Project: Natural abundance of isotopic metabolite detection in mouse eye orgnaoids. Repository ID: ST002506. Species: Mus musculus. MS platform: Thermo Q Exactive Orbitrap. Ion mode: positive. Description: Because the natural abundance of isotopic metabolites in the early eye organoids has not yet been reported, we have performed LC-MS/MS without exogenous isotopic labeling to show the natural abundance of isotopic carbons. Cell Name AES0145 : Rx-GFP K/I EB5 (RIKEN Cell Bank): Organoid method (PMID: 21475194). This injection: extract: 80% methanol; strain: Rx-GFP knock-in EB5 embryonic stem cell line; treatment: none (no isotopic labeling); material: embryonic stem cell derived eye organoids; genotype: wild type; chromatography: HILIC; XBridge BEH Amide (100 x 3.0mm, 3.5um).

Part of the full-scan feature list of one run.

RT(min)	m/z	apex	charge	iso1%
13.58	77.070	1.6e7	-	-
13.58	83.060	4.1e6	-	-
13.61	866.977	1.6e6	1	21
13.66	268.998	1.3e8	1	7
13.66	64.016	7.1e7	-	-
13.66	351.001	5.2e7	-	-
13.66	433.004	3.4e7	1	11
13.66	292.959	1.6e7	-	-
13.66	374.962	8.4e6	1	8
13.66	679.011	7.6e6	1	19
13.66	538.968	5.2e6	-	-
13.66	456.965	4.2e6	-	-
13.66	702.972	3.1e6	-	-
13.66	516.010	2.5e6	1	31
13.66	516.986	1.7e6	1	15
13.69	146.019	2.7e7	-	-
13.69	104.988	9.1e5	-	-
13.74	118.086	5.5e6	-	-
13.77	186.995	1.2e8	1	5
13.77	105.042	3.4e7	-	-
13.77	83.060	3.9e6	-	-
13.77	608.990	1.2e6	-	-
13.77	353.006	1.2e6	-	-
13.77	435.009	1.1e6	1	11
13.77	270.977	9.2e5	-	-
13.80	136.048	1.3e6	-	-
13.88	83.060	3.2e6	-	-
13.90	352.004	4.2e6	-	-
13.90	526.987	1.8e6	1	13
13.90	104.988	8.7e5	-	-
13.93	104.992	1.3e8	-	-
13.93	146.019	2.6e7	-	-
13.93	761.013	4.8e6	1	21
13.93	620.970	3.7e6	1	16
13.93	843.016	3.4e6	1	23
13.93	784.975	2.3e6	1	24
13.93	598.013	1.8e6	1	36
13.93	649.991	9.4e5	2	45
13.96	64.016	5.6e7	-	-
13.98	567.988	1.7e6	-	-
